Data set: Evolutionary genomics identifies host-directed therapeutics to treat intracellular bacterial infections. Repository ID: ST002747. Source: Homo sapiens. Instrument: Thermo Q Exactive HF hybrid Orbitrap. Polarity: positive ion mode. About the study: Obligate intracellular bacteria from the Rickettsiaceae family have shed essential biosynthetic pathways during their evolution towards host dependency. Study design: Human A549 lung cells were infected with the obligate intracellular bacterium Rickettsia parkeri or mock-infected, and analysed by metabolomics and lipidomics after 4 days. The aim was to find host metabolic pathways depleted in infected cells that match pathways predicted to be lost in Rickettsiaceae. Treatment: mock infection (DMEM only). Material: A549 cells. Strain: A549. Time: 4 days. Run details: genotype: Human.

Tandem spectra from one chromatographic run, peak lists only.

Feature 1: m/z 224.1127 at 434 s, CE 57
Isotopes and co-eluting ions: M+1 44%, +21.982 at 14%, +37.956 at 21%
206.102 999
224.113 616
60.045 484
188.092 227
111.044 207
164.092 174
146.081 165
56.050 164
129.054 151
182.102 138
114.055 131
110.060 118
83.049 109
128.071 108

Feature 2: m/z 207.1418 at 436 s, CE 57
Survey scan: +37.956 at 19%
85.028 999
207.142 370
189.096 93
129.075 90
195.053 89

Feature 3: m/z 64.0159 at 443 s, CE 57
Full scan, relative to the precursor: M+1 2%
53.725 999

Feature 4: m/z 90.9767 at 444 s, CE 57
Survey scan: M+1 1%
65.039 999
55.490 480
61.834 440
67.681 428

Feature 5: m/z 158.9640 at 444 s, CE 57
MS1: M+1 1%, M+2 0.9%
90.977 999
96.052 113
142.004 56
106.048 45
54.042 43
53.039 34
95.049 29
66.042 26
113.106 22
78.042 20
67.045 19
142.086 17
52.026 15
60.075 12

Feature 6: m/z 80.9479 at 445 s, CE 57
80.948 999
54.870 109
69.136 105
67.135 104
66.885 103
53.421 103
51.847 103
51.362 101
65.609 92

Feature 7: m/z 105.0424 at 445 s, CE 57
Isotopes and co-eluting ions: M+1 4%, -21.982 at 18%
96.610 999
95.131 907

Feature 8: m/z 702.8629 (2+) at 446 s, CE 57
362.926 999
226.951 901
158.964 852
430.914 692
294.939 227
498.901 48
226.925 37
430.848 35
702.854 27
566.884 22
957.020 21
1024.442 19
1170.895 18
860.736 18

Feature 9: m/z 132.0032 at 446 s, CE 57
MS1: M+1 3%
86.097 999
127.582 195

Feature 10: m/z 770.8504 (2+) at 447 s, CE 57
430.913 999
362.926 938
226.951 900
158.964 877
498.902 165
294.938 93
566.888 69
634.873 43
702.863 42
770.849 32
226.925 30
1192.682 22
799.267 18
137.733 17

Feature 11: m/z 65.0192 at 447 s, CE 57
63.448 999
52.599 899
50.790 866

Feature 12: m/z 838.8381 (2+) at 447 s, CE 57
430.913 999
158.964 747
226.951 599
362.926 396
498.901 294
566.888 199
634.877 63
702.872 56
294.938 52
770.851 36
226.925 22
838.831 17
158.986 13

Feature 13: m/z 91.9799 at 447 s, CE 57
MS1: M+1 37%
89.403 999
70.254 941
68.713 878

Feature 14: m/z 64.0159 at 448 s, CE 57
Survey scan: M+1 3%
58.704 999

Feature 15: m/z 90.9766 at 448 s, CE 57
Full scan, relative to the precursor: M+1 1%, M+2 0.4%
55.706 999

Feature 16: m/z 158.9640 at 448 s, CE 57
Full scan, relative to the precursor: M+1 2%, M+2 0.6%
90.977 999

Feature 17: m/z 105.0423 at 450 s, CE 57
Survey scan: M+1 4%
61.243 999
55.011 973
57.642 876
72.175 842
96.401 806

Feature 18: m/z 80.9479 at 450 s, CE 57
80.948 999
58.840 82
53.969 78
75.756 76
51.690 70

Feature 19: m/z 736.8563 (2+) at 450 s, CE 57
226.951 999
158.964 592
430.914 337
362.926 293
566.891 207
498.896 153
702.862 128
634.874 125
770.843 60
302.662 50
226.926 41
294.939 34
636.074 32
342.114 30

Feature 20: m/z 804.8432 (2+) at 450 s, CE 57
226.951 999
158.964 577
430.915 279
362.926 237
566.888 207
498.899 159
702.861 155
634.879 138
770.854 129
838.836 67
294.940 35
1159.693 24
1283.972 23
906.823 22

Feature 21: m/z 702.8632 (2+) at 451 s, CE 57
362.926 999
226.951 876
158.964 749
430.914 721
294.939 206
498.901 72
566.890 31
702.861 15
634.875 15
294.901 12

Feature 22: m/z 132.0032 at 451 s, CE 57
86.096 999
98.998 316
75.789 301
52.645 299

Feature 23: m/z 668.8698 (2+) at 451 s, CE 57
226.952 999
158.964 738
430.914 445
362.926 344
566.890 180
498.903 122
294.940 69
634.873 60
1105.315 46
427.097 45
299.035 44
228.127 43
209.847 40
144.974 40

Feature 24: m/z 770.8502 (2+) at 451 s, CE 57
430.914 999
362.926 920
226.951 890
158.964 840
498.901 184
294.939 87
566.888 83
634.874 35
702.867 34
770.849 25
107.724 13

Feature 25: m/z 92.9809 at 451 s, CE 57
67.969 999
83.099 835

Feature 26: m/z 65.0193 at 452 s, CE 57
61.146 999
62.297 923
54.943 859
54.516 851
50.040 840
54.082 833
53.438 823
56.983 801
50.390 800
52.040 782
62.777 764
53.012 763
50.549 755
63.259 746

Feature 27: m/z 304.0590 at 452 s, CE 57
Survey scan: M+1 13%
90.977 999
192.671 80
97.177 78
122.515 78
119.501 77
69.319 75
74.564 73

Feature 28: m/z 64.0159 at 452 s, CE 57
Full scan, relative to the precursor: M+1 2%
53.578 999
50.726 785

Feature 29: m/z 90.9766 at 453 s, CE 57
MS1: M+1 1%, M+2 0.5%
67.305 999
75.242 959
63.445 959
81.811 958
54.951 947
67.969 936
59.813 903
55.330 901

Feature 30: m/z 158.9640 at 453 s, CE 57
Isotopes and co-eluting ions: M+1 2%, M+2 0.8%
90.977 999

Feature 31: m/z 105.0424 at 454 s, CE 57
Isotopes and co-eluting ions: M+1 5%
92.296 999
71.974 919
57.033 885
90.116 832
50.256 819
93.724 794
50.216 759

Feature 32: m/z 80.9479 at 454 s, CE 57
80.948 999
53.233 180
71.147 170

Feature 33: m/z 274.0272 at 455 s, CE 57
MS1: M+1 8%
206.040 999
100.100 38
76.027 32
78.071 30

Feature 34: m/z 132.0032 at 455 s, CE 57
86.097 999
106.486 336
71.289 285

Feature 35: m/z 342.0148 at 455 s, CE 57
206.040 999
174.014 33
302.674 28
210.890 27

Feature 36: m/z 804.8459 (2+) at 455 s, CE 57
226.951 999
158.964 578
430.913 362
362.927 274
566.889 210
702.864 167
634.878 141
770.847 126
498.902 121
838.834 62
294.939 43
457.814 31
373.720 26
719.785 26

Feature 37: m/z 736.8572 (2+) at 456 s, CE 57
226.952 999
158.964 743
430.913 435
362.927 252
566.888 168
498.902 122
634.874 115
702.855 100
226.975 69
1183.186 54
770.855 45
143.785 43
733.285 42
206.287 36

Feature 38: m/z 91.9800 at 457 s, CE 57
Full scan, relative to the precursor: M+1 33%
82.217 999
66.824 847

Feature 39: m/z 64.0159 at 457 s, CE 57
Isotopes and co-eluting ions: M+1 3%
54.826 999
55.202 991
54.686 940
54.707 920
52.577 873
50.073 862
53.091 842
51.815 832
50.189 809
51.774 800
54.322 798
57.572 784
59.825 769

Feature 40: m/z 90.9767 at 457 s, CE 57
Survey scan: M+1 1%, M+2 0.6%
73.166 999
66.280 975

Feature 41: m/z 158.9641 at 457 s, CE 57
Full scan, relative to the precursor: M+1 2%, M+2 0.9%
90.977 999
157.027 11

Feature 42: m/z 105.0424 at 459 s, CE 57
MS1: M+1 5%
57.318 999
79.526 972
99.601 888
61.441 828
59.973 798
60.096 770

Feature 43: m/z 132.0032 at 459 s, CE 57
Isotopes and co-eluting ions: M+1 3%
86.096 999
64.281 325
76.297 285
79.733 257

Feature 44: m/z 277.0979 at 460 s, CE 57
236.071 999
218.227 543
176.066 481
218.206 402

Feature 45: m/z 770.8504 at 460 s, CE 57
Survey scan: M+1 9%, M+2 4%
90.977 999
226.951 438
362.926 399
158.964 384
430.914 302
294.938 59
498.903 35
566.888 20
226.925 15

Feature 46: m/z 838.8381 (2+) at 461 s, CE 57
430.914 999
158.964 714
226.951 589
362.926 436
498.901 321
566.889 206
634.875 78
294.939 63
702.864 60
770.852 40
838.836 18
226.925 17
979.867 10

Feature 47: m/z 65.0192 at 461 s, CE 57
60.719 999

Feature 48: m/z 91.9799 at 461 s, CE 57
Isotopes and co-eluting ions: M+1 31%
60.505 999

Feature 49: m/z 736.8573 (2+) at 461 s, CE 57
226.951 999
158.964 557
430.913 410
362.926 305
498.902 197
566.886 164
702.867 152
634.871 123
770.845 85
186.352 52
242.114 48

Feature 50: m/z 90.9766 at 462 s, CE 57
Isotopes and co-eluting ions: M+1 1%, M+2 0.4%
62.012 999
57.307 921

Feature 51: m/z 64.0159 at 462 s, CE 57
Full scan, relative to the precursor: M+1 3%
63.696 999

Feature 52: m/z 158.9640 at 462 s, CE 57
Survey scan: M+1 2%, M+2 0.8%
90.977 999
93.570 12

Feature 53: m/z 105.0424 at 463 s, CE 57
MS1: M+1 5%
93.768 999
101.446 706
60.537 706
96.420 665
53.199 643
68.229 604
69.075 600
58.928 566

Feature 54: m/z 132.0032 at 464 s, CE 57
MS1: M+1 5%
86.096 999
63.236 264
112.742 259

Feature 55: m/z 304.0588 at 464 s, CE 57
90.977 999
220.209 141
276.044 125
149.119 119
80.959 118
158.053 115

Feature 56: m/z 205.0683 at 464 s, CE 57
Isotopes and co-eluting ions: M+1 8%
205.068 999
149.023 62
170.866 18
172.224 17
97.012 17
62.044 16
66.022 16

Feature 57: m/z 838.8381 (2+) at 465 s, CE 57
430.913 999
158.964 979
226.951 800
362.926 424
498.901 291
566.889 158
634.876 72
702.861 62
294.939 43
770.847 42
838.839 18
430.859 18
226.929 17
226.978 17

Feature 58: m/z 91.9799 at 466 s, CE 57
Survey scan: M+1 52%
54.169 999
64.064 967
61.323 960
50.609 952

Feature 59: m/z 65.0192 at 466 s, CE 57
53.815 999
50.739 973

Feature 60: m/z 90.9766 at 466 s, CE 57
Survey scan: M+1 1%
70.981 999
68.403 912
83.807 911

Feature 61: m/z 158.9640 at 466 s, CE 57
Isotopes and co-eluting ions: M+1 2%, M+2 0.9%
90.977 999

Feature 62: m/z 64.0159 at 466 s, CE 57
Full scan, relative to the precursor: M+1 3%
55.838 999
51.664 997
55.346 993
59.358 987
53.964 972
52.353 912
56.760 910
52.016 893
58.864 883
50.950 875
51.202 864
55.392 858
59.027 844
59.730 842

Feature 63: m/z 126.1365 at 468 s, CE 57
108.011 999
62.089 493
61.092 440
108.044 402
90.127 320
63.083 307

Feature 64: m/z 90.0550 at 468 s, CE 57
76.549 999
51.613 904

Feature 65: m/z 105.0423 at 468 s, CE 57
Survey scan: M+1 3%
66.398 999

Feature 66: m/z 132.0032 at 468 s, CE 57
86.096 999
128.993 220
118.429 219
51.536 193
56.744 180
68.845 179

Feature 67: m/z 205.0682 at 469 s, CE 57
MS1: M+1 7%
205.068 999
120.081 36
149.023 33
103.054 11
65.039 8

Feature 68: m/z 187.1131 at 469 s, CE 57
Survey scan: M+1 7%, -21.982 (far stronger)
125.021 999
187.112 447
88.022 84
147.669 76
113.315 68
120.614 67
63.741 66
54.244 63
50.170 61

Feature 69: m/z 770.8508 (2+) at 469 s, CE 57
430.913 999
158.964 972
226.951 967
362.926 821
498.901 148
566.886 82
294.939 74
702.862 42
634.875 36
226.926 30
770.858 20
226.914 19
221.245 16
198.115 16

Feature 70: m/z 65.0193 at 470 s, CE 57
57.868 999
58.188 972

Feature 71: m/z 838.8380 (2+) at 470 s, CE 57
430.914 999
158.964 782
226.951 673
362.926 399
498.901 277
566.889 210
634.875 87
702.863 59
294.939 46
770.846 44
838.831 25
226.925 20
1387.524 14
1031.135 13

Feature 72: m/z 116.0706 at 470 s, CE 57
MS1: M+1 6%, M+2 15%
70.065 999
116.071 160

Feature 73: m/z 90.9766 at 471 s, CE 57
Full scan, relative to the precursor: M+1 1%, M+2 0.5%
56.982 999
52.589 990
61.219 935
60.403 879

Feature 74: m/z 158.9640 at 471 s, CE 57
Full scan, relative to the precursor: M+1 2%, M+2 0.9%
90.977 999
72.523 14
87.225 13
96.053 12
154.672 11
100.697 11
86.436 11
78.002 11
93.566 11

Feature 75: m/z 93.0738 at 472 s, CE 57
73.222 999
70.894 862
61.044 733

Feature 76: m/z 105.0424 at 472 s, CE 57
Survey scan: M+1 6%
88.047 999
72.725 750
60.468 620
99.531 583

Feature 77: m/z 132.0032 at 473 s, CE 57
86.096 999
86.060 150
73.028 144

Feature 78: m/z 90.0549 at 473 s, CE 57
53.040 999

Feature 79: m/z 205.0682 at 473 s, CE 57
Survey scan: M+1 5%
205.068 999
149.024 43
120.080 14
192.879 7

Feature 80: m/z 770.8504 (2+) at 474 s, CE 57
430.914 999
226.952 903
158.964 883
362.926 845
498.902 180
566.891 81
294.939 79
362.875 45
634.877 44
702.859 35
755.754 23
1171.657 23
951.610 22
250.560 21

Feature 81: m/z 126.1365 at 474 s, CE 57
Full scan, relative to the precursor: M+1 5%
108.011 999
108.045 215
96.050 178
62.089 168

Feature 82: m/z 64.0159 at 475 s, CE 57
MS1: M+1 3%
54.234 999
52.594 975
55.615 933
50.062 888
50.875 862
61.055 842
60.622 828
60.344 822
51.658 818
53.505 793
53.502 788
53.176 783
57.676 783
50.755 746

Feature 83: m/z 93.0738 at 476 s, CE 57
76.874 999
73.039 894
73.938 742
81.100 695
57.984 670
65.017 659
56.956 629

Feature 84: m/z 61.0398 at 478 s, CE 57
61.040 999

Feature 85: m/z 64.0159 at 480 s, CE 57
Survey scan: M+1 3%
53.561 999
52.996 981
54.940 959
53.182 944
53.869 937
60.320 921
54.978 920
59.184 915
56.776 852
50.369 849
54.277 849
50.909 840
52.373 824
54.883 777

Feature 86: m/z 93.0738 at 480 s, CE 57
91.253 999
60.592 794
91.107 776
73.599 770
59.747 733
62.312 724
71.957 723
66.515 722

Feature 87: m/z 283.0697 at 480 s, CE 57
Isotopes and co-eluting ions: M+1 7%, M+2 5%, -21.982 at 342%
283.069 999
239.105 19
152.032 11

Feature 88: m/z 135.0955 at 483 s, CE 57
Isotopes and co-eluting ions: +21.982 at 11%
93.074 999
135.096 668
86.902 60

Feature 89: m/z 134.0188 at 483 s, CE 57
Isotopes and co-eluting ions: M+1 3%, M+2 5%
92.059 999
91.059 110
134.019 102
73.029 87

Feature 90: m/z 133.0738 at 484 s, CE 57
91.058 999
90.055 580
88.058 49
115.069 34
87.055 20
116.053 11

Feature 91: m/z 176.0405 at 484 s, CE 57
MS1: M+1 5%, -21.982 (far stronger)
134.019 999
176.041 508
86.993 249
158.030 158
62.982 69
116.976 23
57.018 21
78.961 20
52.060 19
